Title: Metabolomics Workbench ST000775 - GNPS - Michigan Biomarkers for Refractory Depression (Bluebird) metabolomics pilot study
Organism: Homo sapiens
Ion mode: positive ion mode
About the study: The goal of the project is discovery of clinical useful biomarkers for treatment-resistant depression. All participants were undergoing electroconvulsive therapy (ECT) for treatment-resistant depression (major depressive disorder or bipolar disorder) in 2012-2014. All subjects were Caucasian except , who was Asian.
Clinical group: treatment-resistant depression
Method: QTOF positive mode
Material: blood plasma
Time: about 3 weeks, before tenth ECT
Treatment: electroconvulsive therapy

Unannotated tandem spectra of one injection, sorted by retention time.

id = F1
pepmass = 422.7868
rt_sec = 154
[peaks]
184.0664 4
184.0783 5
240.1115 5
296.0579 9
321.2102 100
322.2110 9
323.1275 5
323.2191 6
323.2336 7
339.2208 3
339.2351 8
381.2343 7
381.2591 20
387.3192 6
405.2964 7
422.7843 29
$$$$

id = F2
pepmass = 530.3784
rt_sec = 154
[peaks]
104.1076 5
161.0190 7
277.2104 4
281.2455 2
336.2206 10
336.2420 3
341.3145 10
347.3109 4
410.1246 5
471.2675 2
471.3041 49
471.3358 8
472.2340 2
530.3843 100
$$$$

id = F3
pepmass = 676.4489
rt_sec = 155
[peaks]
184.0732 23
195.0348 3
482.3214 3
557.1652 3
616.1772 64
676.4522 100
$$$$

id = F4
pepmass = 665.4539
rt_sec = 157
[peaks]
83.0880 1
100.1127 20
184.0744 5
185.0747 2
317.1383 2
321.2103 3
322.2176 2
446.1545 2
447.1700 2
471.3465 9
503.2399 2
543.2494 2
544.2040 3
561.2186 2
561.2415 3
603.4637 1
605.2524 6
605.3972 2
605.4484 4
605.4823 1
647.2058 1
665.4588 100
$$$$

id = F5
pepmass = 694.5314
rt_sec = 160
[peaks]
393.0828 5
525.1807 13
579.5308 100
581.2404 20
634.4388 4
637.2906 11
694.5371 17
$$$$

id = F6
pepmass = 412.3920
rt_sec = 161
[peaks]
59.0628 79
100.1115 40
148.8864 5
149.0245 7
167.0400 8
217.0251 33
218.0176 35
232.9859 42
233.0125 16
250.9945 37
292.9880 5
293.0105 65
311.0052 8
311.0270 16
352.0409 44
377.2935 3
395.2063 20
395.3096 10
395.3634 12
412.3957 100
$$$$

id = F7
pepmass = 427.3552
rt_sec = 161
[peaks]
100.1126 9
105.0722 3
165.0902 76
205.1446 9
255.2286 10
307.2274 11
309.2071 11
309.2195 6
324.3177 9
324.3338 40
410.2934 26
427.3495 100
$$$$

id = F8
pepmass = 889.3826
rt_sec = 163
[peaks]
59.0626 6
195.0365 26
253.0897 100
695.3578 25
889.3951 20
$$$$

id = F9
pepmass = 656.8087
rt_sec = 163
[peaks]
337.0233 4
525.1781 5
526.1874 4
527.1865 8
581.2400 21
582.2468 10
583.2473 46
584.2524 6
637.3045 58
638.3136 6
639.3110 100
640.3104 19
654.3286 6
656.8104 11
$$$$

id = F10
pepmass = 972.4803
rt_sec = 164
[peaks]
581.2395 18
637.3047 100
654.3311 23
972.4818 16
$$$$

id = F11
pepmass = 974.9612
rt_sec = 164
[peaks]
581.2433 18
637.3033 100
638.3119 11
639.2914 4
639.3132 4
654.3241 10
659.2841 78
660.2952 4
974.9633 47
$$$$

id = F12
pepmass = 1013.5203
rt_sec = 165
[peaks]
100.1112 4
377.3275 5
581.2391 18
637.3039 100
638.3063 9
654.3298 20
659.2897 9
695.3624 9
736.4080 71
737.4297 6
893.2530 10
893.2791 5
971.8052 3
974.9357 15
1013.5148 20
$$$$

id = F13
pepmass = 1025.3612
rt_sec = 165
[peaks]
116.9685 4
195.0364 69
371.0545 95
389.0662 100
831.2914 3
831.3235 3
965.5516 3
1025.3479 22
1025.3748 10
$$$$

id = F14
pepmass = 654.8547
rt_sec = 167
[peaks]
337.0233 6
393.0852 6
469.1187 3
525.1784 16
526.1856 4
581.2433 54
582.2464 19
637.3053 100
638.3085 48
$$$$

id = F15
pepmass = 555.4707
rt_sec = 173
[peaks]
59.0624 24
208.0300 2
223.0629 7
267.0084 5
268.0067 2
281.0531 5
282.0511 3
300.0663 1
355.0772 6
356.0544 2
356.0755 13
371.1035 9
371.1246 1
372.1030 20
390.9837 2
409.2180 1
445.1113 1
495.2055 2
495.2683 2
497.2868 1
520.1551 3
555.4725 100
$$$$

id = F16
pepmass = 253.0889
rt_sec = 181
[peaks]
59.0629 34
116.9686 64
134.9799 6
152.9884 3
195.0364 100
253.0887 13
$$$$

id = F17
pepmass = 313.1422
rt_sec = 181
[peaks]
91.0559 54
118.0922 8
119.0902 7
121.0262 3
149.0218 100
195.0378 9
205.0794 30
205.0940 9
$$$$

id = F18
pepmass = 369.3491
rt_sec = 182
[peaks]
59.0601 5
133.1032 3
135.1154 33
147.1201 13
149.1343 4
201.1647 10
217.1943 14
287.2786 12
311.2104 8
352.3010 4
369.3480 100
$$$$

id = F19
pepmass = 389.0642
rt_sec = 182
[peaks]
116.9683 32
134.9785 5
195.0363 100
371.0556 20
389.0657 7
$$$$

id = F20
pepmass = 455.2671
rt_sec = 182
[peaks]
321.2103 100
335.0590 4
335.2274 12
339.2199 5
395.2475 26
395.2745 5
397.3307 13
437.4206 8
438.2578 9
455.2674 59
$$$$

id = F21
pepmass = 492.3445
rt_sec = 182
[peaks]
251.0414 10
307.1133 22
338.3401 2
363.1685 20
363.1880 8
369.0124 2
419.2310 21
419.2595 5
433.2712 5
475.3014 46
492.3395 100
$$$$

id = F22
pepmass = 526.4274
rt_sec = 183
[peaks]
89.0615 7
133.0876 12
133.1003 2
177.1067 4
184.0758 6
185.0817 3
195.0319 4
221.1453 4
239.1382 3
327.1996 24
332.2285 5
509.4020 17
509.4315 4
526.4313 100
$$$$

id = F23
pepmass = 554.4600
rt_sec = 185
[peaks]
207.0320 9
223.0632 24
266.9995 18
281.0510 21
297.0837 5
355.0702 62
371.1002 100
519.1393 4
537.1474 6
537.4305 4
554.4615 10
$$$$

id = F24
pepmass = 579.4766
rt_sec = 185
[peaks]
59.0639 28
119.0877 7
123.1218 10
171.0979 17
187.1657 6
194.1241 13
195.0373 23
324.3257 6
385.3832 8
391.3797 19
401.3260 9
419.3661 11
419.4007 7
459.1818 7
519.1779 10
519.2550 10
525.4680 29
543.4609 15
561.3459 5
561.4855 100
561.5399 10
577.6093 10
$$$$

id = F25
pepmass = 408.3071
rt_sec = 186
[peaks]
81.0194 15
94.0280 5
150.0918 8
164.1050 9
178.1184 10
192.1358 7
206.1522 13
220.1709 6
221.1760 81
222.1830 9
248.1632 7
249.1703 5
250.1783 100
266.1722 33
362.3023 21
373.3304 3
406.2915 22
408.3068 71
$$$$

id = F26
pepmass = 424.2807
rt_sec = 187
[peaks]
59.0657 2
89.0675 5
133.0832 12
134.9970 6
149.0252 16
181.0963 2
237.1479 25
238.8383 5
239.1479 33
239.1787 10
278.0053 25
279.1690 14
319.8846 6
361.9719 9
363.9872 13
405.8956 3
407.2955 51
407.3423 25
422.2635 30
424.2758 100
$$$$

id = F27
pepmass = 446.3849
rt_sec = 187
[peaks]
59.0626 57
60.0659 8
257.0005 8
428.3534 5
429.3281 3
446.3853 100
$$$$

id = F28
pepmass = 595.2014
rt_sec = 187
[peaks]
59.0629 46
97.1028 5
263.2532 6
319.1896 7
392.3664 5
401.1808 10
401.2087 11
406.3813 8
414.9468 10
414.9717 8
472.9022 8
474.9338 5
514.4780 5
523.4673 7
541.4498 9
542.4711 16
559.4337 4
559.4881 4
560.4836 63
577.4792 18
578.4945 32
595.1978 100
$$$$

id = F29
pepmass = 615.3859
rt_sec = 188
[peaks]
139.1114 4
199.0197 4
233.2313 4
245.2241 9
245.2339 5
246.2237 3
246.2367 5
263.2365 10
264.2440 14
281.2500 38
282.2518 37
299.2574 16
300.2620 9
317.2695 34
318.2714 30
420.3611 6
421.2428 8
561.4865 4
562.4955 41
580.5020 87
598.5084 64
615.3812 100
$$$$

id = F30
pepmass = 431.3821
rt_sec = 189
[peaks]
59.0664 4
107.0877 3
116.9669 22
134.9764 7
165.0849 3
195.0365 81
237.0837 100
244.1918 11
371.0514 4
414.3081 4
431.3842 22
$$$$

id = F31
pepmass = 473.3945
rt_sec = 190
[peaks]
88.0761 47
116.9667 6
135.1020 2
195.0353 34
201.0427 3
232.9780 6
237.0797 9
237.0964 4
244.1967 5
279.0935 35
390.9628 7
412.9778 3
413.2703 3
420.3945 2
455.2802 3
473.3897 100
$$$$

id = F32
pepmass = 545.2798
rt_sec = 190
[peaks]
59.0608 4
91.0553 9
144.9447 6
152.9804 6
165.0325 9
183.0431 12
229.0033 51
240.0861 11
272.0574 16
378.8590 4
379.1035 8
435.1677 100
435.2097 3
485.0335 3
527.3719 5
$$$$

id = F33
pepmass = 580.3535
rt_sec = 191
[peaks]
116.9675 9
195.0360 100
562.4713 5
$$$$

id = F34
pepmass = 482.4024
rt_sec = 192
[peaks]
89.0617 11
133.0858 15
177.1094 4
195.0418 4
195.1238 5
207.0361 2
208.0350 2
239.1453 6
283.0346 5
283.1769 72
341.3007 3
383.3346 6
419.3994 6
441.3239 4
465.2031 3
465.3730 19
465.3946 6
482.3999 100
$$$$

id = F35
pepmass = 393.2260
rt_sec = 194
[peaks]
71.0884 5
100.1127 8
149.0205 26
217.0133 13
279.1479 9
302.1883 15
351.3020 5
351.3285 5
352.3053 5
352.3136 26
352.3318 5
376.2580 100
$$$$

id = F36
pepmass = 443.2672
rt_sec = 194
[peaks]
309.2097 67
323.2268 100
324.2299 4
327.2212 8
341.2365 15
383.2505 30
401.2575 4
443.2654 56
$$$$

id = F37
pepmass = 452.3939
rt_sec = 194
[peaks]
59.0642 19
89.0621 19
107.9664 6
133.0879 9
149.0272 11
239.1515 100
367.2905 7
375.3484 14
390.2619 21
417.2379 7
434.3596 11
435.3342 19
435.3680 78
$$$$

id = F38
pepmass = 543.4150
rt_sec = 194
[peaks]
59.0602 15
59.0670 3
195.0363 23
195.0468 18
217.0197 32
245.1485 86
439.1975 100
481.1952 38
481.2153 48
481.2494 29
483.1941 19
$$$$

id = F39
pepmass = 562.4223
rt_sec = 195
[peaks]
104.1088 6
184.0707 5
217.0181 73
218.0204 28
323.2178 2
368.2882 10
443.2609 3
560.6315 3
562.4221 100
$$$$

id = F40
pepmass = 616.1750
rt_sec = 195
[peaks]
133.0893 1
195.0359 1
255.2208 1
263.2375 3
281.2525 11
299.2572 5
317.2764 2
318.2774 3
422.3590 1
496.1885 9
498.1590 3
557.1689 23
563.0836 1
580.5020 2
581.4997 2
581.5720 3
599.4850 2
599.5327 8
616.1739 100
$$$$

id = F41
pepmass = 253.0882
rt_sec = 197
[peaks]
59.0630 41
116.9690 59
134.9801 5
195.0365 100
253.0887 12
$$$$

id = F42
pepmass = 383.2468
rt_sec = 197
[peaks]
323.2237 100
341.2380 11
$$$$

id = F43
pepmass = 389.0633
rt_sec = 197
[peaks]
116.9683 28
134.9791 5
195.0364 100
329.2438 15
371.0539 20
389.0652 8
$$$$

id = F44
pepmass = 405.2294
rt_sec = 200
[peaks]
67.0586 2
81.0714 2
83.0870 3
109.1015 2
123.1109 1
135.1150 2
151.1404 2
195.0412 13
228.1698 2
228.1933 2
245.1914 6
246.1898 3
259.9918 2
323.2207 18
323.2431 2
345.2043 4
345.2294 2
347.2213 3
370.3427 3
387.3211 3
388.2695 2
405.2263 100
$$$$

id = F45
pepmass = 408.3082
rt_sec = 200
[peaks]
81.0204 12
94.0274 6
136.0735 5
149.0241 5
150.0870 7
164.1039 8
178.1206 9
192.1352 6
206.1520 13
220.1691 9
221.1749 92
222.1779 4
236.1639 5
248.1602 4
250.1782 100
266.1730 26
278.2071 4
294.1728 6
362.3023 25
391.2795 6
391.3349 4
408.3054 44
$$$$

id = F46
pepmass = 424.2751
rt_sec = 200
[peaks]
149.0225 4
237.1496 8
239.1497 6
266.1535 4
323.2249 100
341.2339 16
383.2477 13
401.2483 3
424.2695 9
$$$$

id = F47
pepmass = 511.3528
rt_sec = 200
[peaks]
59.0620 33
195.0348 8
214.9514 9
217.0162 11
390.9745 27
391.0070 16
408.9820 12
424.2785 3
455.1556 9
511.3510 100
$$$$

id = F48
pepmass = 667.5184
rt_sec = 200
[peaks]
88.0774 11
195.0326 3
309.2127 22
323.2253 49
327.2357 3
341.2161 2
341.2373 4
341.2554 3
383.2481 2
383.3002 3
552.4193 3
563.2642 4
607.4953 33
607.5483 2
667.5143 100
$$$$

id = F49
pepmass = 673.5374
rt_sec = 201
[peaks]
195.0355 9
253.0793 3
253.0968 8
315.2265 5
329.2426 100
367.2661 6
367.2807 13
367.2965 3
389.2677 8
479.3193 4
613.4852 4
613.5198 4
615.3971 3
$$$$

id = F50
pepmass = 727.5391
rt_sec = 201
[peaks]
309.2110 19
323.2246 14
327.2181 3
383.2434 8
443.2659 22
607.4772 5
607.5009 8
667.5092 100
$$$$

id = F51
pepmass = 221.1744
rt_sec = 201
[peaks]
59.0597 46
62.9837 71
83.0877 44
90.9569 17
118.9807 26
119.0847 13
193.1531 100
$$$$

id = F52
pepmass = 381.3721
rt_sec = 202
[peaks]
59.0622 27
172.9431 60
187.1349 15
195.0384 97
214.9600 62
216.9338 12
237.1290 17
238.9965 86
258.9822 14
260.9493 30
260.9645 49
291.3185 14
320.9801 20
321.0011 33
321.0083 14
321.2148 15
323.2223 100
363.2912 16
363.3269 16
363.3558 18
364.3128 49
381.3691 36
$$$$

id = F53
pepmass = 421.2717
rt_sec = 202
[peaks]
113.0003 21
169.0277 100
177.1175 3
195.0339 10
198.9567 11
198.9657 3
214.9547 5
214.9971 3
227.0348 5
240.9848 4
256.9997 33
262.9774 7
275.0105 10
300.9796 9
301.0497 8
321.1373 8
338.9661 13
403.3332 8
421.2682 68
$$$$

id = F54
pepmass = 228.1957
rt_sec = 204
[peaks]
55.0576 17
67.0569 28
69.0723 10
79.0566 8
81.0705 21
83.0857 5
83.0912 6
93.0697 6
95.0863 42
97.1004 8
109.1016 20
119.0904 9
123.1171 11
133.1018 10
135.1116 7
147.1161 9
151.1473 13
159.0917 7
175.1499 57
193.1576 39
211.1692 29
228.1945 100
$$$$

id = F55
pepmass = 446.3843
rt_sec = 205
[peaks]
59.0644 100
60.0680 21
100.1189 8
195.0346 10
210.1676 7
342.0569 18
375.3243 15
429.1430 10
429.3857 26
446.3819 93
$$$$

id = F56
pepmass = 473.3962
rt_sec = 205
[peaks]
88.0762 66
100.1115 3
116.9697 23
134.9812 4
178.9619 7
195.0341 100
195.0592 5
237.0897 18
279.0964 58
353.2242 13
390.9942 7
$$$$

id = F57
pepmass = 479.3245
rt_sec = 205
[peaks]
59.0634 30
60.0615 1
141.0777 2
164.0744 2
195.0360 9
314.9833 11
415.3738 3
423.2968 1
425.3492 4
425.3615 1
443.2883 3
443.3600 6
443.3745 1
443.3953 3
461.3858 25
461.4296 6
479.3260 100
$$$$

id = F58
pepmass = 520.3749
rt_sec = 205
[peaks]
100.1149 29
124.9963 3
133.0818 3
195.0387 24
313.2874 25
326.2842 10
425.3361 24
503.2941 100
520.3753 43
$$$$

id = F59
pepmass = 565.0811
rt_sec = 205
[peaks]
195.0341 36
329.0085 18
353.0446 6
371.0541 100
478.3607 5
$$$$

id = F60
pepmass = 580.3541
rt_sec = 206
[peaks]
100.1111 5
116.9679 10
195.0361 100
562.4822 4
580.3621 18
$$$$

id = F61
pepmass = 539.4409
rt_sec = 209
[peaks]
59.0628 54
195.0329 3
217.0155 5
371.0663 4
372.0198 14
435.2303 4
539.4482 100
$$$$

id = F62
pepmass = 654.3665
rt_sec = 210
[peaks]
353.1872 7
525.2063 4
581.2751 17
637.3384 100
654.3653 13
$$$$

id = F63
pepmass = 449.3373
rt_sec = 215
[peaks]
59.0631 86
116.9692 5
195.0349 10
393.0972 4
449.3329 100
$$$$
